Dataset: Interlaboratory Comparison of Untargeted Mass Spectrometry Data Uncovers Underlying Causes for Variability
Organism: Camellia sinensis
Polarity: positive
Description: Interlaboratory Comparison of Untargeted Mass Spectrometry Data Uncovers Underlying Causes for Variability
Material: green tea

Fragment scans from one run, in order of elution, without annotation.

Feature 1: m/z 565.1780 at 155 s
548.147: 26, 547.143: 78, 530.138: 27, 529.134: 100, 512.127: 29, 511.124: 88, 499.125: 60, 493.113: 52, 482.117: 20, 481.112: 58,
475.104: 19, 470.116: 22, 469.113: 80, 457.112: 63, 451.103: 40, 445.112: 56, 439.103: 26, 433.091: 20, 428.104: 19, 427.102: 73,
421.093: 21, 415.102: 26, 410.094: 16, 409.092: 66, 397.090: 67, 391.082: 18, 379.080: 50, 325.072: 16

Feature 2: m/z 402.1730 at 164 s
385.148: 5, 384.145: 18, 339.088: 4, 311.091: 7, 274.108: 5, 262.108: 16, 251.111: 14, 250.108: 100, 205.050: 19, 177.055: 5,
123.045: 4

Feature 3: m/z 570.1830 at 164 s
417.117: 6, 401.143: 5, 400.141: 19, 355.080: 4, 263.112: 15, 262.107: 50, 251.109: 22, 250.108: 100, 205.051: 11, 139.039: 9

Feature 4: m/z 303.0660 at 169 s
287.055: 20, 203.034: 11, 192.996: 10, 180.037: 10, 179.035: 100, 177.054: 7, 161.024: 5, 154.024: 4, 153.019: 44, 139.040: 11,
133.028: 5, 111.008: 5

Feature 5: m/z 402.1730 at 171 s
385.149: 4, 384.145: 16, 311.092: 5, 274.106: 4, 262.108: 14, 251.111: 14, 250.108: 100, 205.050: 16, 177.055: 4

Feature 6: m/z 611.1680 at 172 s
594.132: 12, 593.146: 5, 593.120: 16, 576.121: 10, 575.112: 31, 570.161: 6, 515.100: 6, 491.098: 8, 464.129: 6, 446.108: 6,
442.082: 5, 433.111: 24, 411.071: 6, 401.138: 7, 400.142: 16, 397.082: 5, 395.076: 33, 381.060: 7, 367.088: 6, 363.047: 8,
355.074: 9, 313.067: 7, 304.054: 18, 303.050: 100, 287.059: 6, 262.107: 26, 163.039: 8, 139.040: 38

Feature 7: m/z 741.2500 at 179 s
449.106: 9, 441.082: 15, 288.058: 19, 287.056: 100, 163.062: 5, 129.055: 5

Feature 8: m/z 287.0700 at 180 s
273.076: 15, 259.063: 6, 258.080: 4, 247.058: 9, 241.051: 10, 231.066: 55, 213.051: 4, 205.042: 4, 203.071: 9, 168.915: 5,
165.058: 4, 165.020: 5, 163.076: 7, 163.038: 18, 162.033: 5, 153.019: 9, 147.045: 5, 139.039: 100, 123.045: 14, 98.977: 7

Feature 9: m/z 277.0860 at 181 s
259.061: 11, 231.067: 11, 231.057: 5, 203.124: 6, 202.144: 4, 163.040: 8, 151.038: 12, 140.043: 10, 139.040: 100

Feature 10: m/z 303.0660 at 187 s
285.039: 14, 274.047: 13, 266.089: 12, 265.089: 27, 264.830: 16, 262.039: 11, 257.079: 13, 247.058: 23, 246.085: 24, 243.064: 10,
236.079: 14, 223.059: 13, 219.031: 19, 215.179: 12, 203.978: 11, 198.091: 11, 195.099: 46, 189.021: 17, 186.981: 13, 177.051: 10,
165.989: 11, 165.087: 43, 165.019: 14, 153.020: 25, 151.039: 23, 139.039: 100, 136.080: 11, 123.046: 12

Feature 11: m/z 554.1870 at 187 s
416.133: 4, 384.144: 15, 273.076: 4, 262.107: 15, 251.112: 15, 250.107: 100, 205.052: 10

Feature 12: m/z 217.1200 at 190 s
199.097: 6, 174.084: 7, 173.081: 67, 156.075: 9, 155.071: 100, 127.077: 5, 111.045: 52, 101.060: 10, 89.061: 5, 83.050: 8

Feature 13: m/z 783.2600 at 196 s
463.071: 5, 449.109: 8, 335.130: 5, 288.059: 14, 287.055: 100, 189.074: 16, 171.066: 34, 163.063: 4, 139.039: 5, 129.055: 8,
113.063: 5, 85.028: 4

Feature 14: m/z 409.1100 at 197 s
258.049: 19, 257.045: 100, 245.043: 6

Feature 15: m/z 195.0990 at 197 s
179.107: 40, 165.018: 5, 161.097: 11, 139.070: 7, 139.061: 5, 138.067: 100, 135.116: 18, 135.043: 9, 133.101: 10, 113.964: 56,
107.086: 10, 72.937: 14

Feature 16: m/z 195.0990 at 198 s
180.109: 8, 179.107: 100, 161.097: 23, 151.114: 5, 139.072: 8, 138.067: 99, 135.117: 42, 135.045: 8, 133.100: 31, 113.964: 56,
110.072: 7, 107.086: 24, 105.070: 5, 93.072: 6, 72.937: 18

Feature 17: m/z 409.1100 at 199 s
258.047: 15, 257.044: 100

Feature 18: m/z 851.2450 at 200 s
716.184: 24, 716.148: 13, 715.194: 27, 715.158: 39, 714.190: 36, 713.186: 100, 700.177: 16, 699.173: 30, 698.160: 12, 697.169: 13,
696.136: 12, 683.146: 12, 681.141: 17, 563.116: 15, 562.141: 20, 561.143: 36, 559.113: 18, 519.126: 53, 437.124: 14, 423.117: 21,
415.102: 12, 411.106: 47, 409.086: 16, 395.114: 13, 381.091: 14, 273.069: 10, 139.036: 12, 123.043: 10

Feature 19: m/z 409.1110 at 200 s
258.049: 18, 257.045: 100

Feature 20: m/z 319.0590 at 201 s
311.128: 23, 301.067: 34, 287.056: 18, 286.139: 13, 281.048: 16, 279.032: 23, 275.154: 17, 273.042: 15, 268.208: 14, 264.170: 14,
263.052: 13, 218.239: 17, 217.054: 100, 204.123: 13, 195.046: 13, 191.070: 18, 173.032: 19, 167.034: 24, 163.118: 14, 163.080: 21,
163.069: 13, 162.991: 39, 158.995: 15, 151.071: 15, 141.016: 17, 139.042: 17, 137.060: 38, 80.874: 14

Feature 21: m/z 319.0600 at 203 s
197.047: 7, 168.037: 11, 167.035: 100, 165.055: 20, 147.045: 16, 123.043: 21

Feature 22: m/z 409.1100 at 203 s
287.056: 6, 258.047: 16, 257.044: 100

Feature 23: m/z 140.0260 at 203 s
128.064: 6, 122.992: 11, 122.016: 6, 122.006: 12, 120.022: 10, 116.970: 9, 114.018: 10, 113.007: 57, 112.045: 6, 112.022: 99,
111.046: 10, 108.044: 46, 102.955: 8, 102.014: 100, 100.956: 28, 98.985: 34, 98.961: 75, 97.028: 6, 96.044: 18, 92.050: 32,
86.001: 6, 85.012: 28, 80.974: 8, 80.049: 7, 79.038: 7, 78.035: 13, 65.039: 13, 60.987: 10

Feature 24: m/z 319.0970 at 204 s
209.048: 4, 197.046: 5, 168.037: 9, 167.035: 100, 165.055: 21, 147.044: 19, 123.046: 10

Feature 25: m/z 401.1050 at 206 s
367.081: 11, 319.075: 9, 313.071: 7, 311.096: 7, 303.067: 4, 279.257: 6, 275.063: 5, 275.045: 5, 265.980: 5, 264.057: 13,
263.061: 35, 263.047: 27, 262.028: 4, 260.985: 5, 251.054: 4, 250.104: 8, 236.061: 7, 235.060: 68, 233.045: 8, 229.056: 10,
220.173: 13, 217.050: 6, 205.050: 12, 181.047: 9, 167.038: 6, 161.063: 5, 140.045: 9, 139.040: 100

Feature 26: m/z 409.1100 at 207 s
287.055: 4, 258.047: 17, 257.045: 100, 245.042: 5

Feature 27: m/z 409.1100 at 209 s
287.054: 6, 258.048: 21, 257.045: 100, 245.044: 6

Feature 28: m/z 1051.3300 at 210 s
455.154: 6, 441.139: 16, 310.100: 16, 309.097: 100, 304.053: 8, 303.050: 44, 291.086: 8, 279.086: 11, 163.060: 5, 147.045: 41,
145.050: 8, 85.029: 4

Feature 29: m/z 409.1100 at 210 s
287.052: 5, 258.049: 15, 257.044: 100, 139.039: 7, 123.046: 5

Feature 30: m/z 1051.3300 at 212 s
455.155: 6, 441.134: 11, 311.102: 5, 310.099: 19, 309.097: 100, 304.055: 6, 303.050: 50, 291.086: 9, 279.105: 7, 279.082: 7,
165.054: 5, 163.060: 6, 147.066: 5, 147.044: 35, 145.051: 7, 85.028: 6
